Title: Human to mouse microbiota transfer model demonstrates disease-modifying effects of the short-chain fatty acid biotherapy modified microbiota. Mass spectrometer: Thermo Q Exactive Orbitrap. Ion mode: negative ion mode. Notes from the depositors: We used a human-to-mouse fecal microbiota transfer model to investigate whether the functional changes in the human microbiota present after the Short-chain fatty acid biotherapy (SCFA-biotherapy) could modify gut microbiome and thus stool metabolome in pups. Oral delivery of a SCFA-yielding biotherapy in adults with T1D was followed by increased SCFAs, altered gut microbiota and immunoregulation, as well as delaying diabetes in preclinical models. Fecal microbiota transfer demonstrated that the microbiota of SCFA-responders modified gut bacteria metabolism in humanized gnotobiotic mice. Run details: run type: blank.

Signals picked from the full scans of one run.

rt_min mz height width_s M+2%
4.09 198.150 3.6e4 45 -
4.09 212.165 3.6e4 49 -
4.12 227.129 3.8e4 66 -
4.14 239.068 9.7e4 22 -
4.14 348.882 4.6e4 69 -
4.14 163.076 4.3e4 9 -
4.14 197.045 3.7e4 32 -
4.15 367.881 5.2e4 13 -
4.15 270.252 3.3e4 20 -
4.17 145.051 1.3e5 4 -
4.17 132.057 1.3e5 5 -
4.17 107.036 1.3e5 6 -
4.17 120.056 9.3e4 5 -
4.17 148.051 6.4e4 6 -
4.17 134.036 5.0e4 11 -
4.17 742.499 4.9e4 25 -
4.17 133.051 4.5e4 21 -
4.17 172.062 4.2e4 13 -
4.17 206.911 3.4e4 38 -
4.22 225.150 7.2e4 51 -
4.22 185.118 5.7e4 47 -
4.22 377.159 3.9e4 8 -
4.23 355.873 5.2e4 18 -
4.23 258.170 3.4e4 7 -
4.25 714.475 6.4e4 21 -
4.28 288.896 4.1e4 13 -
4.31 183.102 8.7e4 31 -
4.31 285.126 4.2e4 12 -
4.31 222.077 3.4e4 50 -
4.31 118.951 3.4e4 23 -
4.33 220.936 5.6e4 24 -
4.33 360.887 4.0e4 66 -
4.33 277.181 3.8e4 49 -
4.34 215.129 3.4e4 75 -
4.37 130.931 6.5e4 38 -
4.37 208.098 5.2e4 24 -
4.37 167.108 4.0e4 64 -
4.37 305.084 3.6e4 45 -
4.37 258.909 3.4e4 14 -
4.39 320.896 4.5e4 42 -
4.39 100.988 3.6e4 10 -
4.40 199.116 1.0e5 25 -
4.40 105.037 6.5e4 16 -
4.40 153.092 5.5e4 26 -
4.40 293.211 3.4e4 20 -
4.42 223.133 4.2e4 43 -
4.42 148.051 3.7e4 8 -
4.44 95.980 1.1e5 102 -
4.44 194.082 1.0e5 26 -
4.44 107.036 6.7e4 9 -
4.44 540.813 3.6e4 23 -
4.45 170.118 3.5e4 32 -
4.47 145.087 5.9e4 18 -
4.50 167.037 3.7e4 10 -
4.51 245.139 4.8e4 15 -
4.54 279.182 3.5e4 13 -
4.58 145.123 1.1e5 8 -
4.58 152.071 7.8e4 14 -
4.58 149.060 7.8e4 7 -
4.58 281.161 3.9e4 7 -
4.58 288.897 3.4e4 12 -
4.59 473.310 1.1e5 14 -
4.59 111.056 8.9e4 5 -
4.59 268.203 6.1e4 37 -
4.59 110.036 5.1e4 7 -
4.59 138.067 4.7e4 16 -
4.59 495.291 4.6e4 21 -
4.59 407.280 4.1e4 15 -
4.61 136.051 8.5e4 7 -
4.61 193.050 8.3e4 7 -
4.61 197.118 5.6e4 20 -
4.61 326.169 5.1e4 7 -
4.61 189.113 5.1e4 10 -
4.61 239.092 4.2e4 12 -
4.61 370.132 4.1e4 5 -
4.61 179.035 3.5e4 47 -
4.62 163.062 1.4e5 6 -
4.62 132.056 1.4e5 6 -
4.62 110.024 1.1e5 6 -
4.62 159.066 9.5e4 8 -
4.62 150.067 8.6e4 8 -
4.62 537.287 7.6e4 21 -
4.62 124.051 7.5e4 7 -
4.62 122.036 7.2e4 7 -
4.62 173.082 6.1e4 8 -
4.62 227.092 5.9e4 17 -
4.62 199.097 5.8e4 17 -
4.62 147.067 5.6e4 21 -
4.62 160.062 4.9e4 7 -
4.62 241.144 4.7e4 19 -
4.62 224.093 4.6e4 8 -
4.62 179.056 4.4e4 9 -
4.62 182.046 4.1e4 18 -
4.62 127.051 4.1e4 27 -
4.62 213.077 4.0e4 12 -
4.62 138.031 3.7e4 9 -
4.62 114.019 3.6e4 23 -
4.62 304.161 3.5e4 7 -
4.62 197.082 3.4e4 16 -
4.62 269.045 3.4e4 86 -
4.62 210.078 3.4e4 8 -
4.62 198.077 3.3e4 40 -
4.64 143.071 7.8e4 15 -
4.64 169.087 6.9e4 18 -
4.64 241.182 6.4e4 7 -
4.64 201.113 6.4e4 13 -
4.64 619.367 4.1e4 4 -
4.65 370.234 1.3e5 4 -
4.65 261.137 1.3e5 10 -
4.65 226.108 1.1e5 9 -
4.65 243.160 7.1e4 4 -
4.65 185.082 6.0e4 19 -
4.65 187.061 5.4e4 18 -
4.65 200.129 4.4e4 4 -
4.65 131.071 3.9e4 78 -
4.65 351.217 3.9e4 4 -
4.67 101.061 1.3e5 20 -
4.67 186.114 1.0e5 26 -
4.67 159.102 5.2e4 17 -
4.67 199.061 4.6e4 14 -
4.69 140.072 3.9e4 24 -
4.73 373.882 3.8e4 15 -
4.73 402.871 3.3e4 17 -
4.75 478.835 3.3e4 10 -
4.78 117.056 5.2e4 42 -
4.78 173.045 3.4e4 92 -
4.84 225.796 4.2e4 62 -
4.89 119.050 3.6e4 164 -
4.91 228.160 9.2e4 12 -
4.91 223.798 6.3e4 60 -
4.94 166.040 3.3e4 16 -
4.94 206.911 3.3e4 20 -
4.95 119.035 6.6e4 108 -
4.97 452.331 1.1e5 14 -
4.97 489.302 9.8e4 11 -
4.97 149.061 6.5e4 14 -
4.97 488.308 6.4e4 11 -
4.97 531.254 4.6e4 9 -
4.97 241.182 4.6e4 9 -
4.97 326.169 3.7e4 6 -
4.99 189.113 4.0e4 8 -
5.00 248.927 3.7e4 25 -
5.02 393.200 1.2e5 13 -
5.02 87.045 7.7e4 73 -
5.03 308.882 6.5e4 45 -
5.03 447.832 5.5e4 43 -
5.03 437.164 3.6e4 7 -
5.05 238.913 1.0e5 67 -
5.05 333.880 6.2e4 49 -
5.05 134.961 5.9e4 44 -
5.05 170.082 5.8e4 39 -
5.05 415.182 5.4e4 9 -
5.05 235.904 5.2e4 23 -
5.07 306.897 8.6e4 82 -
5.07 258.909 8.3e4 67 -
5.07 361.865 8.3e4 47 -
5.07 238.888 3.7e4 39 -
5.08 418.866 8.1e4 61 -
5.08 300.894 5.8e4 31 -
5.08 312.901 4.3e4 6 -
5.08 280.904 4.3e4 38 -
5.10 372.859 5.5e4 37 -
5.10 353.876 4.6e4 47 -
5.10 201.077 4.6e4 23 -
5.11 283.906 4.9e4 29 -
5.13 414.846 5.4e4 43 -
5.13 227.916 4.6e4 10 -
5.13 369.853 4.2e4 14 -
5.14 492.828 4.3e4 34 -
5.14 158.976 3.5e4 86 -
5.16 336.887 8.8e4 45 -
5.16 255.900 7.0e4 46 -
5.16 695.505 4.3e4 13 -
5.18 247.911 6.1e4 41 -
5.18 292.911 4.1e4 99 -
5.21 140.966 1.3e5 77 -
5.21 126.056 5.0e4 117 -
5.22 286.922 5.8e4 64 -
5.22 439.845 4.5e4 43 -
5.24 136.863 7.7e4 65 -
5.24 341.868 7.6e4 49 -
5.24 410.824 6.0e4 72 -
5.24 436.841 3.3e4 21 -
5.26 288.885 1.2e5 52 -
5.29 164.035 1.0e5 114 -
5.29 170.101 4.8e4 63 -
5.29 584.792 4.4e4 25 -
5.29 221.800 4.1e4 61 -
5.30 170.997 5.5e4 101 -
5.30 136.077 5.2e4 59 -
5.32 178.815 4.7e4 55 -
5.33 545.809 3.3e4 43 -
5.35 356.884 7.1e4 57 -
5.35 459.838 3.5e4 11 -
5.35 199.061 3.3e4 34 -
5.37 139.007 7.3e4 83 -
5.38 239.929 7.4e4 63 -
5.38 405.846 6.5e4 66 -
5.38 467.829 4.1e4 31 -
5.40 95.980 1.1e5 80 -
